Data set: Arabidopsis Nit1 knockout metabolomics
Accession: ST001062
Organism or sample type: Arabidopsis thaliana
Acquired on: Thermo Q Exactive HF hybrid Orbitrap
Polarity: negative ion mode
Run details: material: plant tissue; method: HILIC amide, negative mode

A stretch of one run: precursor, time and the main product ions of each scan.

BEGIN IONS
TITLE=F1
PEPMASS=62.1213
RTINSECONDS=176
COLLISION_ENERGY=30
61.9870 999
END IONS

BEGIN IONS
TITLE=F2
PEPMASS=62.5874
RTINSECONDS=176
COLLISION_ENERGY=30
61.9869 999
62.9839 24
62.9909 7
END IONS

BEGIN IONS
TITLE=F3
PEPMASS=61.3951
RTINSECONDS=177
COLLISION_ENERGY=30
61.3930 478
61.3971 559
61.5783 313
61.8529 999
END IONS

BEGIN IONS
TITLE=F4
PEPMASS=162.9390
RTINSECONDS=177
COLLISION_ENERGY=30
61.9870 999
116.9197 146
END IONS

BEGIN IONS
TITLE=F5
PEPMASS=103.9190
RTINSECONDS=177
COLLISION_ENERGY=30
103.8980 10
103.9191 999
END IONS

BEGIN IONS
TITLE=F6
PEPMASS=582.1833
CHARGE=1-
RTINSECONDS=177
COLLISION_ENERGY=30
61.9870 999
END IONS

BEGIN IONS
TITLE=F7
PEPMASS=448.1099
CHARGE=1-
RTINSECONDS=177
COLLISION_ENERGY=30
61.9870 999
END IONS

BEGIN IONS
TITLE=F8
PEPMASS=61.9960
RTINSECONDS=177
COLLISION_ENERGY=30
61.9870 999
END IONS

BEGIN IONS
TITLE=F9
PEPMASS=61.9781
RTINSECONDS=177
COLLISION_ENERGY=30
61.9870 999
END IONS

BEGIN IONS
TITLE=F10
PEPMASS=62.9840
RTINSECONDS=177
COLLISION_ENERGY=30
62.9841 999
62.9910 304
END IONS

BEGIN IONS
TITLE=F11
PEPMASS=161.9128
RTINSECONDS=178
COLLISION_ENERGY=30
61.9871 45
115.9196 999
161.9128 306
END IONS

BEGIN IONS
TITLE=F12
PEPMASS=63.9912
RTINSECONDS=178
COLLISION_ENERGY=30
63.9913 999
END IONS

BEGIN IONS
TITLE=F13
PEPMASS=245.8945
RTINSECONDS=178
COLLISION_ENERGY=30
61.9870 999
199.9012 395
245.8948 356
END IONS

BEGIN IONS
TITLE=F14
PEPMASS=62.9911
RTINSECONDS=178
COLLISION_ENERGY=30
62.9841 999
62.9909 310
END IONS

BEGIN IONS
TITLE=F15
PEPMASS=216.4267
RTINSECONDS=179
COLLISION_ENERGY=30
85.0281 346
124.8900 756
188.8941 999
END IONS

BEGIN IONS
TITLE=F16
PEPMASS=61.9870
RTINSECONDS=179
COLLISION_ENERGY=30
61.9870 999
END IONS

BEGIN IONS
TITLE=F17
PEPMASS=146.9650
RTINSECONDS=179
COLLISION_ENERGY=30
61.9870 999
END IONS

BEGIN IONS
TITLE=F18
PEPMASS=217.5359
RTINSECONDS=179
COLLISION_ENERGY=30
70.9336 756
72.7311 790
85.0282 758
142.2277 999
167.3365 789
169.6164 839
170.1018 791
181.7467 839
213.3235 913
END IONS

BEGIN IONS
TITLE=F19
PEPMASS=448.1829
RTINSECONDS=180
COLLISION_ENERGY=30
61.9870 999
END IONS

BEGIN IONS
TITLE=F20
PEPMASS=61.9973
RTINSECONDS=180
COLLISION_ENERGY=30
61.9870 999
END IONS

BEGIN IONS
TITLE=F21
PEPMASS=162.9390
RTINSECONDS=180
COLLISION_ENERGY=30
61.9870 999
116.9197 141
END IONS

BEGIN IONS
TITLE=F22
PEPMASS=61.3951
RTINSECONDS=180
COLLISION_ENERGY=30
61.3926 240
61.3965 562
61.8529 999
END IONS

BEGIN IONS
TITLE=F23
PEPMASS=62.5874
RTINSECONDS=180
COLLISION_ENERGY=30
61.9869 999
62.9839 23
62.9910 7
END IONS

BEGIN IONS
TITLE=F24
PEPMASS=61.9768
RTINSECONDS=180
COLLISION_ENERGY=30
61.9870 999
END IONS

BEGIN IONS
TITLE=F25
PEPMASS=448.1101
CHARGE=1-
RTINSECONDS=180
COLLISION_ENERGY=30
61.9870 999
END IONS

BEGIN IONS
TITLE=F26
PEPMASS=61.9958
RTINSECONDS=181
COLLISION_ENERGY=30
61.9870 999
END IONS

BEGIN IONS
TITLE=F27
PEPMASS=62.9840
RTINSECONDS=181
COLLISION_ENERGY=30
62.9841 999
62.9910 315
END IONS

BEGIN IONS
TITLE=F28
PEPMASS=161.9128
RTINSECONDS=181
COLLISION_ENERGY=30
61.9870 35
115.9195 999
161.9128 282
END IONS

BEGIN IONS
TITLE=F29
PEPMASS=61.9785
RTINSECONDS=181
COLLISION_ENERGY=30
61.9870 999
END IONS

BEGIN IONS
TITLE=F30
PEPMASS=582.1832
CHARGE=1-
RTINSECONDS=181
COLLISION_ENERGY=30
61.9870 999
END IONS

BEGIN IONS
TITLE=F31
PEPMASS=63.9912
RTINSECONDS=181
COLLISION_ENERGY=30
63.9913 999
END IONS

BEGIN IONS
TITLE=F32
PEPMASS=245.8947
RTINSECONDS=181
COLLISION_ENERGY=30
61.9870 999
199.9013 387
245.8948 380
END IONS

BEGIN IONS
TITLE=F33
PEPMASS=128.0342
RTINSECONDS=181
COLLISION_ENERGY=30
77.6905 13
128.0343 999
END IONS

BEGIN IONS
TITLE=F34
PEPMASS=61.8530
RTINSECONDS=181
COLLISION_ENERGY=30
61.9870 999
END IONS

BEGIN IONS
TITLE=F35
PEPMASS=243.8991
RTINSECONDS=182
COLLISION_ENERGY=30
61.9870 999
103.9191 31
197.9060 413
243.8994 394
END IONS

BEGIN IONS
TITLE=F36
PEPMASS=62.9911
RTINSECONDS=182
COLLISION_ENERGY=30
62.9841 999
62.9910 303
END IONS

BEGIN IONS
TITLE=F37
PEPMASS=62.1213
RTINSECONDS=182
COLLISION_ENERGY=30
61.9870 999
END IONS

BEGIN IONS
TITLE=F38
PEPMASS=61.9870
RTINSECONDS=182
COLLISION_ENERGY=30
61.9870 999
END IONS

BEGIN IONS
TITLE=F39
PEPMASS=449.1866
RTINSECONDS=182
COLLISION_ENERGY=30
61.9870 999
END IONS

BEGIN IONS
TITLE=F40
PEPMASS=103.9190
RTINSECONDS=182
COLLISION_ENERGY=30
74.0235 6
87.9243 5
103.9191 999
END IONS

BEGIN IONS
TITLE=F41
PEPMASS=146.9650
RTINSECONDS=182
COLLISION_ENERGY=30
61.9870 999
END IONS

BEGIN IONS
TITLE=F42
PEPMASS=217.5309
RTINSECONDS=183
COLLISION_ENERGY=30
55.0627 717
56.2729 774
69.0943 700
85.0284 999
94.3713 760
102.7347 663
116.8048 838
END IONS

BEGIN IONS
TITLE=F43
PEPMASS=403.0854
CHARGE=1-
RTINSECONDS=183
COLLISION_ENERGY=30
61.9870 999
END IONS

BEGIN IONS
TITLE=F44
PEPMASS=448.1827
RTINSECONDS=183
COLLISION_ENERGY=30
61.9870 999
END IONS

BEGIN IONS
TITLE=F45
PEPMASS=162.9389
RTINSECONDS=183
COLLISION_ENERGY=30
61.9870 999
116.9197 138
END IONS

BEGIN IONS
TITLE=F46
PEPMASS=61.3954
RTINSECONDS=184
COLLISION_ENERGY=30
61.3952 999
61.5784 246
61.5905 179
61.8530 388
END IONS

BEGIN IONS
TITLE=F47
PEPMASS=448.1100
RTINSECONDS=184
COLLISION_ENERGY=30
61.9870 999
END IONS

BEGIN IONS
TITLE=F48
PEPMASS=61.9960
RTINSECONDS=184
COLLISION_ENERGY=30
61.9870 999
END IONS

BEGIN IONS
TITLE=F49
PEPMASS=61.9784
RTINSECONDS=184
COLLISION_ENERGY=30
61.9870 999
END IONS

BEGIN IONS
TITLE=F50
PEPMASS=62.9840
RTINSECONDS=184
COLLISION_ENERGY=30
62.9841 999
62.9909 307
END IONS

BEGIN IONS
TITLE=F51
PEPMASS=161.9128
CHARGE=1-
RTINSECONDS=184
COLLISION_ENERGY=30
61.9870 39
115.9196 999
161.9127 275
END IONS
